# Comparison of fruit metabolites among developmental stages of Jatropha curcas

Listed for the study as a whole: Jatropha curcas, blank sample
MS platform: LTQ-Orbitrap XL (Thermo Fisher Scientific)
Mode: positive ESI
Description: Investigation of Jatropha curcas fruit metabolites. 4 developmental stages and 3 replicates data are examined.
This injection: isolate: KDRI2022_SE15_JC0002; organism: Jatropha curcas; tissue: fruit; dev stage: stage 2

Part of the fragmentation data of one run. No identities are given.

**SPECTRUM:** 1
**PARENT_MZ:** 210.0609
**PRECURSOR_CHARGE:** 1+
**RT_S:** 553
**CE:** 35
|MZ|Intensity|
|:-:|:-:|
|174.940|0.108|
|192.870|1.000|
|193.979|0.015|
END

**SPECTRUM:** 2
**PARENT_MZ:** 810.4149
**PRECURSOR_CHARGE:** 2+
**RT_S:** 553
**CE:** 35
|MZ|Intensity|
|:-:|:-:|
|666.097|0.113|
|679.782|0.284|
|680.509|0.290|
|722.433|0.069|
|723.102|0.074|
|736.595|1.000|
|737.620|0.161|
|788.072|0.139|
|793.510|0.057|
|801.726|0.095|
|1065.385|0.079|
|1164.501|0.165|
|1165.496|0.101|
|1221.512|0.069|
END

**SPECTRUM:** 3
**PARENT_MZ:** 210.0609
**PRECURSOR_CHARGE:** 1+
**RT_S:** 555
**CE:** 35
|MZ|Intensity|
|:-:|:-:|
|175.042|0.098|
|191.032|0.016|
|192.845|1.000|
END

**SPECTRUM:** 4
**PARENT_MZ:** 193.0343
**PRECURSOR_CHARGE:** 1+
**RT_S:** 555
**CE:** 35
|MZ|Intensity|
|:-:|:-:|
|147.053|0.090|
|157.001|0.031|
|174.934|1.000|
END

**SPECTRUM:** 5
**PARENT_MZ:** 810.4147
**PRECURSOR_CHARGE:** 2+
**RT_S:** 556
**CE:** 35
|MZ|Intensity|
|:-:|:-:|
|666.050|0.233|
|679.776|0.558|
|680.460|0.438|
|722.632|0.252|
|736.385|1.000|
|737.012|0.763|
|788.132|0.230|
|793.237|0.091|
|801.944|0.668|
|1065.418|0.133|
|1164.458|0.328|
|1165.488|0.179|
|1221.520|0.156|
|1222.508|0.109|
END

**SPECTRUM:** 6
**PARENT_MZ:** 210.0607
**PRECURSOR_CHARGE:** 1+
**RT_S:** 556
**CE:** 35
|MZ|Intensity|
|:-:|:-:|
|175.012|0.103|
|191.133|0.020|
|192.863|1.000|
|193.885|0.014|
END

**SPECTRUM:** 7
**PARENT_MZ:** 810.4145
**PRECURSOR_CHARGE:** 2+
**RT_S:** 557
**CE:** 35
|MZ|Intensity|
|:-:|:-:|
|666.081|0.211|
|680.071|0.834|
|681.034|0.123|
|722.410|0.139|
|723.085|0.125|
|736.355|1.000|
|737.132|0.846|
|787.827|0.146|
|788.475|0.153|
|801.784|0.202|
|1065.440|0.138|
|1164.446|0.311|
|1165.471|0.178|
|1221.493|0.136|
END

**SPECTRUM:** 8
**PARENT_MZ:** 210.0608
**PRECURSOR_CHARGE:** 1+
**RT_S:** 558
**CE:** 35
|MZ|Intensity|
|:-:|:-:|
|175.006|0.106|
|191.120|0.021|
|192.880|1.000|
|194.037|0.012|
END

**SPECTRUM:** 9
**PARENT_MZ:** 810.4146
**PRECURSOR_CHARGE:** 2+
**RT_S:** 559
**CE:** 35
|MZ|Intensity|
|:-:|:-:|
|666.065|0.150|
|679.849|0.331|
|680.546|0.249|
|722.435|0.083|
|723.130|0.068|
|736.667|1.000|
|788.138|0.156|
|801.873|0.326|
|802.513|0.062|
|1065.438|0.088|
|1164.474|0.202|
|1165.536|0.119|
|1221.531|0.089|
|1222.573|0.058|
END

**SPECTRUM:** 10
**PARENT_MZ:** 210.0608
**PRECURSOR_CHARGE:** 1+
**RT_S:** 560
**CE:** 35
|MZ|Intensity|
|:-:|:-:|
|174.960|0.103|
|191.069|0.027|
|192.872|1.000|
|193.928|0.014|
END

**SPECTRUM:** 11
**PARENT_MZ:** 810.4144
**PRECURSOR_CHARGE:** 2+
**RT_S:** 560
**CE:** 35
|MZ|Intensity|
|:-:|:-:|
|665.853|0.130|
|666.615|0.122|
|679.871|0.476|
|680.629|0.456|
|722.649|0.175|
|736.364|1.000|
|737.130|0.880|
|788.070|0.280|
|793.221|0.085|
|801.870|0.294|
|1065.390|0.135|
|1164.439|0.323|
|1165.509|0.212|
|1221.529|0.125|
END

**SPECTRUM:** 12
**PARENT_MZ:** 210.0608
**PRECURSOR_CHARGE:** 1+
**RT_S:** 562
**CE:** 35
|MZ|Intensity|
|:-:|:-:|
|174.922|0.105|
|191.129|0.031|
|192.866|1.000|
|193.988|0.014|
END

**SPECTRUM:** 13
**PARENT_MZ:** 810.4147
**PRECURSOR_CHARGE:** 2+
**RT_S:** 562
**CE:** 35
|MZ|Intensity|
|:-:|:-:|
|665.917|0.071|
|666.531|0.075|
|679.804|0.253|
|680.511|0.277|
|722.411|0.068|
|723.158|0.067|
|736.588|1.000|
|737.643|0.169|
|788.060|0.130|
|801.853|0.142|
|1065.486|0.075|
|1164.487|0.189|
|1165.502|0.103|
|1221.558|0.077|
END

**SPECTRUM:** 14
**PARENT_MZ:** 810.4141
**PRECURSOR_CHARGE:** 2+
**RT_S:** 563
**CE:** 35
|MZ|Intensity|
|:-:|:-:|
|665.804|0.070|
|666.544|0.081|
|680.074|0.476|
|681.036|0.108|
|722.596|0.129|
|736.543|1.000|
|737.555|0.184|
|788.088|0.144|
|801.906|0.141|
|1065.415|0.077|
|1066.501|0.054|
|1164.425|0.177|
|1165.499|0.102|
|1221.492|0.088|
END

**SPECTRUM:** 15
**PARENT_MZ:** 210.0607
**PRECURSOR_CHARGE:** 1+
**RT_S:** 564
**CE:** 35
|MZ|Intensity|
|:-:|:-:|
|174.941|0.110|
|191.100|0.036|
|192.882|1.000|
END

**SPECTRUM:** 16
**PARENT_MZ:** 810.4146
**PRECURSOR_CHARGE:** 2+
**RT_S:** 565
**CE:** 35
|MZ|Intensity|
|:-:|:-:|
|666.144|0.143|
|680.057|0.510|
|681.099|0.089|
|722.643|0.149|
|736.576|1.000|
|737.647|0.197|
|788.133|0.165|
|793.560|0.089|
|801.810|0.105|
|1065.512|0.087|
|1164.474|0.184|
|1165.522|0.129|
|1221.572|0.095|
|1222.522|0.063|
END

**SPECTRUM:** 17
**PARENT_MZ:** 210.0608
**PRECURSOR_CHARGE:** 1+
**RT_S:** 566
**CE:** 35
|MZ|Intensity|
|:-:|:-:|
|174.955|0.087|
|191.088|0.034|
|192.939|1.000|
END

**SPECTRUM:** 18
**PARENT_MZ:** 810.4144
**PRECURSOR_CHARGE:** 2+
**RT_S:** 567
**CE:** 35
|MZ|Intensity|
|:-:|:-:|
|665.868|0.069|
|666.566|0.064|
|679.809|0.240|
|680.482|0.262|
|722.655|0.102|
|736.697|1.000|
|787.786|0.082|
|788.489|0.064|
|793.138|0.053|
|801.742|0.118|
|1065.418|0.067|
|1164.446|0.167|
|1165.481|0.099|
|1221.530|0.056|
END

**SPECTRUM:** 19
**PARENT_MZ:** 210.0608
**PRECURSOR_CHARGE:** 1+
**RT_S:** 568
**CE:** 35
|MZ|Intensity|
|:-:|:-:|
|163.052|0.016|
|174.966|0.100|
|191.054|0.059|
|192.888|1.000|
|193.973|0.018|
|200.039|0.012|
END

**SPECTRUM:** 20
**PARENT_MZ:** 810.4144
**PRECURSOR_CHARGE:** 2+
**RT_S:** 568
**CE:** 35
|MZ|Intensity|
|:-:|:-:|
|666.215|0.122|
|680.190|0.639|
|681.047|0.103|
|722.759|0.167|
|736.703|1.000|
|737.500|0.311|
|788.308|0.182|
|801.792|0.260|
|802.508|0.477|
|1065.481|0.078|
|1066.435|0.077|
|1164.445|0.132|
|1165.542|0.221|
|1222.551|0.093|
END

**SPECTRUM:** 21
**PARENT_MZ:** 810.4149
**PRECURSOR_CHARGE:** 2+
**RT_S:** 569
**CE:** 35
|MZ|Intensity|
|:-:|:-:|
|666.076|0.260|
|679.894|0.599|
|680.539|0.515|
|722.602|0.229|
|736.302|1.000|
|736.924|0.879|
|737.583|0.352|
|787.821|0.144|
|788.572|0.213|
|793.591|0.166|
|801.730|0.219|
|1164.431|0.347|
|1165.497|0.215|
|1221.541|0.153|
END

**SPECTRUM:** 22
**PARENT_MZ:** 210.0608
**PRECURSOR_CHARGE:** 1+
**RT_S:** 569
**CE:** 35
|MZ|Intensity|
|:-:|:-:|
|174.891|0.100|
|191.057|0.050|
|192.888|1.000|
|194.062|0.018|
END

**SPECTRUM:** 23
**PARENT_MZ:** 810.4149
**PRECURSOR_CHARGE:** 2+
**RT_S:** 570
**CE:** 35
|MZ|Intensity|
|:-:|:-:|
|666.592|0.125|
|680.181|0.587|
|681.064|0.097|
|722.668|0.149|
|736.661|1.000|
|737.457|0.266|
|788.679|0.164|
|801.800|0.292|
|802.480|0.350|
|1065.477|0.066|
|1164.479|0.150|
|1165.510|0.204|
|1221.469|0.067|
|1222.525|0.080|
END

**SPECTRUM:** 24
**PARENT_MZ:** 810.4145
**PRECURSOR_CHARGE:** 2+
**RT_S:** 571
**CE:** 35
|MZ|Intensity|
|:-:|:-:|
|666.105|0.216|
|680.076|0.890|
|681.039|0.203|
|722.421|0.143|
|723.191|0.131|
|736.344|1.000|
|737.055|1.000|
|788.099|0.302|
|793.646|0.115|
|801.767|0.234|
|1065.450|0.167|
|1164.504|0.365|
|1165.485|0.194|
|1221.502|0.161|
END

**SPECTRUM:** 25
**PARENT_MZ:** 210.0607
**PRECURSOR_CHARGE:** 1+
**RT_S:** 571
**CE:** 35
|MZ|Intensity|
|:-:|:-:|
|163.055|0.014|
|174.944|0.105|
|191.037|0.051|
|192.903|1.000|
|193.992|0.016|
END

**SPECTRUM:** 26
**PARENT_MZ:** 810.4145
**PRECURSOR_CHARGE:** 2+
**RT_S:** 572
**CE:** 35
|MZ|Intensity|
|:-:|:-:|
|666.180|0.175|
|680.184|0.547|
|681.102|0.204|
|722.795|0.156|
|736.760|1.000|
|737.493|0.405|
|788.293|0.166|
|789.043|0.074|
|802.338|0.584|
|1066.424|0.084|
|1164.639|0.161|
|1165.578|0.246|
|1166.465|0.077|
|1222.586|0.122|
END

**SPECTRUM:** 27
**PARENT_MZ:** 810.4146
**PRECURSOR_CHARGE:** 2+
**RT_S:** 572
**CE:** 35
|MZ|Intensity|
|:-:|:-:|
|665.867|0.121|
|666.495|0.148|
|680.071|0.846|
|681.055|0.125|
|722.554|0.196|
|736.328|1.000|
|737.078|0.803|
|787.738|0.095|
|788.491|0.175|
|801.757|0.201|
|1065.484|0.144|
|1164.467|0.325|
|1165.470|0.201|
|1221.530|0.114|
END

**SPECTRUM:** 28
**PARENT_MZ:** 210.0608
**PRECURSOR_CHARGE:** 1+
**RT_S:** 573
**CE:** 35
|MZ|Intensity|
|:-:|:-:|
|163.030|0.015|
|174.956|0.102|
|191.035|0.060|
|192.919|1.000|
|194.078|0.013|
END

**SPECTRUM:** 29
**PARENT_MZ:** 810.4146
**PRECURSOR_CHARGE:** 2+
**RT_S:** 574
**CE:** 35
|MZ|Intensity|
|:-:|:-:|
|665.881|0.077|
|666.569|0.099|
|679.847|0.222|
|680.492|0.415|
|722.732|0.152|
|736.654|1.000|
|737.474|0.250|
|788.164|0.144|
|801.823|0.377|
|802.514|0.269|
|1065.414|0.085|
|1164.530|0.169|
|1165.473|0.161|
|1221.510|0.073|
END

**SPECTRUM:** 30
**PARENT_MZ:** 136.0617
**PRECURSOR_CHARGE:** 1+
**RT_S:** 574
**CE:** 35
|MZ|Intensity|
|:-:|:-:|
|71.030|0.035|
|79.065|0.024|
|89.033|0.025|
|106.969|1.000|
|108.057|0.016|
|109.052|0.026|
|116.982|0.075|
|118.040|0.016|
|118.907|0.028|
|125.037|0.027|
|128.158|0.011|
END

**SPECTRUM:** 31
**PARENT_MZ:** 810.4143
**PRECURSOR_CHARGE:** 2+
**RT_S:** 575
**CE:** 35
|MZ|Intensity|
|:-:|:-:|
|666.078|0.133|
|679.798|0.252|
|680.628|0.324|
|722.392|0.072|
|723.004|0.068|
|736.617|1.000|
|737.621|0.177|
|788.080|0.176|
|793.566|0.066|
|802.020|0.113|
|1065.446|0.072|
|1164.463|0.190|
|1165.487|0.116|
|1221.476|0.088|
END

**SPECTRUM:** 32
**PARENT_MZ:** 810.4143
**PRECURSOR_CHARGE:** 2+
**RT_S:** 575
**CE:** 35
|MZ|Intensity|
|:-:|:-:|
|666.521|0.107|
|679.791|0.246|
|680.526|0.393|
|722.666|0.140|
|736.673|1.000|
|737.496|0.175|
|788.246|0.160|
|801.833|0.333|
|802.512|0.273|
|1065.400|0.076|
|1164.501|0.180|
|1165.481|0.166|
|1221.659|0.072|
|1222.651|0.065|
END

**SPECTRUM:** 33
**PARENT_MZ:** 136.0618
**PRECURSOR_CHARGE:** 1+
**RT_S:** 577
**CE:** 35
|MZ|Intensity|
|:-:|:-:|
|72.056|0.072|
|81.020|0.293|
|93.883|0.100|
|94.962|0.117|
|109.096|0.173|
|118.077|0.183|
|119.092|1.000|
END

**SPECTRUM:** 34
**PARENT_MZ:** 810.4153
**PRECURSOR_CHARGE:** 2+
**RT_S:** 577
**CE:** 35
|MZ|Intensity|
|:-:|:-:|
|666.084|0.127|
|680.098|0.456|
|681.123|0.069|
|722.669|0.114|
|736.605|1.000|
|737.573|0.163|
|788.108|0.149|
|793.611|0.055|
|801.750|0.111|
|1065.451|0.088|
|1164.439|0.177|
|1165.516|0.114|
|1221.482|0.078|
|1222.507|0.053|
END

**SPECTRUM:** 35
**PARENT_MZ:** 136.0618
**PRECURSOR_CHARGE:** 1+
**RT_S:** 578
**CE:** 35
|MZ|Intensity|
|:-:|:-:|
|71.061|0.338|
|72.089|0.061|
|88.107|0.034|
|89.069|0.229|
|89.946|0.044|
|94.104|0.198|
|95.120|0.181|
|105.043|0.043|
|106.928|0.999|
|108.023|0.046|
|116.983|1.000|
|118.060|0.209|
|119.036|0.115|
|122.959|0.055|
END

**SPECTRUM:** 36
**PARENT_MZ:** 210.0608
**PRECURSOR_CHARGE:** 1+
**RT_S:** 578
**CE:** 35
|MZ|Intensity|
|:-:|:-:|
|175.025|0.099|
|192.890|1.000|
END

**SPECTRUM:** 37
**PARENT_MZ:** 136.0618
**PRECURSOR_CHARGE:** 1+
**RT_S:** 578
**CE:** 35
|MZ|Intensity|
|:-:|:-:|
|57.005|0.067|
|72.904|0.574|
|80.995|0.261|
|94.086|0.245|
|95.096|0.405|
|109.058|1.000|
|115.960|0.625|
|118.086|0.161|
|119.104|0.579|
|124.026|0.236|
|125.078|0.094|
|128.099|0.233|
|128.846|0.199|
|134.098|0.224|
END

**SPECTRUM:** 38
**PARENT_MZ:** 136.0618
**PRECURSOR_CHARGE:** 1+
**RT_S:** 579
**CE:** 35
|MZ|Intensity|
|:-:|:-:|
|63.048|0.035|
|71.105|0.570|
|78.978|0.029|
|84.959|0.032|
|88.921|0.364|
|93.052|0.032|
|94.975|0.103|
|106.953|1.000|
|108.005|0.031|
|116.974|0.834|
|118.143|0.054|
|119.064|0.301|
|128.859|0.052|
END

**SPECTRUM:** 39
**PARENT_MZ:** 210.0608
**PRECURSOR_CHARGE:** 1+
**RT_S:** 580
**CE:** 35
|MZ|Intensity|
|:-:|:-:|
|174.933|0.116|
|192.892|1.000|
|193.981|0.011|
END

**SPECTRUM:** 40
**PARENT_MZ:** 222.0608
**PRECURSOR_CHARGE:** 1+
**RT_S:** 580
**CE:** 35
|MZ|Intensity|
|:-:|:-:|
|113.014|0.104|
|143.071|0.023|
|152.103|0.067|
|169.004|0.137|
|186.857|1.000|
|204.165|0.122|
|204.919|0.117|
END

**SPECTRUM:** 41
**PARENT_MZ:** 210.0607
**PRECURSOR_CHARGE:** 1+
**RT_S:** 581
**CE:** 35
|MZ|Intensity|
|:-:|:-:|
|174.989|0.105|
|192.849|1.000|
END

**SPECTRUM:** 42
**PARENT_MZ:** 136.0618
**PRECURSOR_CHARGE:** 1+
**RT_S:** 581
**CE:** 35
|MZ|Intensity|
|:-:|:-:|
|63.006|0.030|
|70.982|0.359|
|71.993|0.044|
|93.066|0.070|
|93.915|0.050|
|106.996|1.000|
|107.894|0.054|
|109.061|0.127|
|115.875|0.054|
|117.045|0.534|
|118.057|0.118|
|119.070|0.128|
|121.151|0.026|
|125.049|0.025|
END

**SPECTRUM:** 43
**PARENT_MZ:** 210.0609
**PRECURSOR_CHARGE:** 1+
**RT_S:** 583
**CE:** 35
|MZ|Intensity|
|:-:|:-:|
|174.949|0.107|
|192.883|1.000|
|194.016|0.014|
END

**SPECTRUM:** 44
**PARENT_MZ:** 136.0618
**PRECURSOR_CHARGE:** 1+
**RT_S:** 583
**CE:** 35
|MZ|Intensity|
|:-:|:-:|
|66.982|0.017|
|71.029|0.249|
|79.019|0.048|
|81.055|0.096|
|89.031|0.126|
|90.029|0.013|
|95.074|0.156|
|106.964|1.000|
|108.082|0.062|
|115.864|0.029|
|116.969|0.451|
|118.152|0.050|
|125.099|0.013|
|128.042|0.069|
END

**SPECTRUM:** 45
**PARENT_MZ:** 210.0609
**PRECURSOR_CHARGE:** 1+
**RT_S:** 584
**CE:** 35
|MZ|Intensity|
|:-:|:-:|
|174.933|0.112|
|192.888|1.000|
|193.925|0.015|
END

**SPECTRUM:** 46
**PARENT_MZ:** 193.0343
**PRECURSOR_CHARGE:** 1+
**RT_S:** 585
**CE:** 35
|MZ|Intensity|
|:-:|:-:|
|146.952|0.075|
|156.936|0.014|
|174.877|1.000|
END

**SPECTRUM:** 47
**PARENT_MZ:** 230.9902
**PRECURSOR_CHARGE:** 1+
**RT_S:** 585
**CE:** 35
|MZ|Intensity|
|:-:|:-:|
|115.959|0.082|
|143.063|0.155|
|166.198|0.098|
|182.109|0.147|
|184.170|0.178|
|185.192|0.184|
|186.915|0.649|
|194.135|0.173|
|195.077|0.098|
|201.080|0.070|
|203.211|0.125|
|212.232|0.667|
|213.157|1.000|
|214.044|0.105|
END

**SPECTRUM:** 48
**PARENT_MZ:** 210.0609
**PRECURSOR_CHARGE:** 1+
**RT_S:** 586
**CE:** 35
|MZ|Intensity|
|:-:|:-:|
|174.939|0.105|
|192.877|1.000|
|194.047|0.012|
END

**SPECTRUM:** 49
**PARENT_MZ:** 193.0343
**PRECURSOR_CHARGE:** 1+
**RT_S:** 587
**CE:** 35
|MZ|Intensity|
|:-:|:-:|
|147.010|0.062|
|157.065|0.014|
|175.009|1.000|
END

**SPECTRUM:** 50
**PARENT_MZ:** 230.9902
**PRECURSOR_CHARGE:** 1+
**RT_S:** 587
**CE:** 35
|MZ|Intensity|
|:-:|:-:|
|99.103|0.045|
|116.069|0.085|
|142.917|0.089|
|144.103|0.074|
|166.030|0.072|
|182.117|0.244|
|184.126|0.231|
|185.155|0.197|
|186.972|0.624|
|194.135|0.369|
|195.154|0.144|
|203.201|0.069|
|212.145|1.000|
|213.184|0.662|
END

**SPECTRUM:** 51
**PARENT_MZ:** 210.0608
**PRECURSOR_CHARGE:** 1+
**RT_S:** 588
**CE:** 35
|MZ|Intensity|
|:-:|:-:|
|174.976|0.109|
|191.341|0.013|
|192.896|1.000|
END

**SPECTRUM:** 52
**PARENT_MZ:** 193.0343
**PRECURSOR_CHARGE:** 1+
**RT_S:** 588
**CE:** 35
|MZ|Intensity|
|:-:|:-:|
|147.077|0.086|
|156.984|0.028|
|174.875|1.000|
END

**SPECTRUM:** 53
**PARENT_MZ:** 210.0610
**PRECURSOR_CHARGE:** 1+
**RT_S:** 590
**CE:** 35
|MZ|Intensity|
|:-:|:-:|
|174.956|0.112|
|191.104|0.021|
|192.887|1.000|
|193.981|0.015|
END

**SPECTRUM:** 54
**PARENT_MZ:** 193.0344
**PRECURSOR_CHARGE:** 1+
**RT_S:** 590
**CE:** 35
|MZ|Intensity|
|:-:|:-:|
|147.001|0.126|
|150.020|0.016|
|156.941|0.050|
|174.904|1.000|
END

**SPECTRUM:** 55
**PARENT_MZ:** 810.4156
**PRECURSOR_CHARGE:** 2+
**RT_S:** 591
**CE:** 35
|MZ|Intensity|
|:-:|:-:|
|665.850|0.097|
|666.516|0.066|
|679.792|0.300|
|680.458|0.247|
|722.582|0.123|
|736.641|1.000|
|788.113|0.155|
|801.807|0.305|
|802.501|0.063|
|1065.446|0.091|
|1164.450|0.191|
|1165.478|0.111|
|1221.488|0.092|
|1222.534|0.055|
END

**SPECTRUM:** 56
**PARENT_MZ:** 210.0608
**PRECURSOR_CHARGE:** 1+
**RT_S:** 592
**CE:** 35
|MZ|Intensity|
|:-:|:-:|
|174.938|0.103|
|191.029|0.032|
|192.925|1.000|
END

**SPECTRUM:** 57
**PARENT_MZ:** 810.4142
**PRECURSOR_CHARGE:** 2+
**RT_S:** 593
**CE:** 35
|MZ|Intensity|
|:-:|:-:|
|665.804|0.112|
|666.521|0.128|
|679.780|0.412|
|680.502|0.450|
|722.559|0.214|
|736.385|1.000|
|737.051|0.822|
|788.070|0.230|
|801.886|0.244|
|1065.438|0.122|
|1164.402|0.280|
|1165.443|0.161|
|1221.497|0.125|
|1222.556|0.085|
END

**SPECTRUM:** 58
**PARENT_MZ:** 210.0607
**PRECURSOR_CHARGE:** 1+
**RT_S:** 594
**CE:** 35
|MZ|Intensity|
|:-:|:-:|
|146.936|0.010|
|163.017|0.015|
|174.968|0.090|
|191.053|0.074|
|192.885|1.000|
|193.960|0.018|
END

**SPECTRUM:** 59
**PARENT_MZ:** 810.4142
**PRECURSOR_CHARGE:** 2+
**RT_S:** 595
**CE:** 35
|MZ|Intensity|
|:-:|:-:|
|666.118|0.126|
|680.118|0.466|
|680.953|0.067|
|722.725|0.122|
|736.763|1.000|
|788.297|0.122|
|801.598|0.111|
|802.222|0.453|
|1065.456|0.073|
|1066.406|0.051|
|1164.475|0.166|
|1165.523|0.146|
|1221.524|0.057|
|1222.565|0.067|
END

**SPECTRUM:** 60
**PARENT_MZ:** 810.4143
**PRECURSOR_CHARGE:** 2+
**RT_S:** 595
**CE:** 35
|MZ|Intensity|
|:-:|:-:|
|666.092|0.202|
|679.775|0.429|
|680.585|0.508|
|722.348|0.145|
|723.154|0.126|
|736.330|1.000|
|737.107|0.890|
|787.777|0.157|
|788.378|0.101|
|802.122|0.175|
|1065.447|0.144|
|1164.461|0.279|
|1165.526|0.195|
|1221.520|0.119|
END
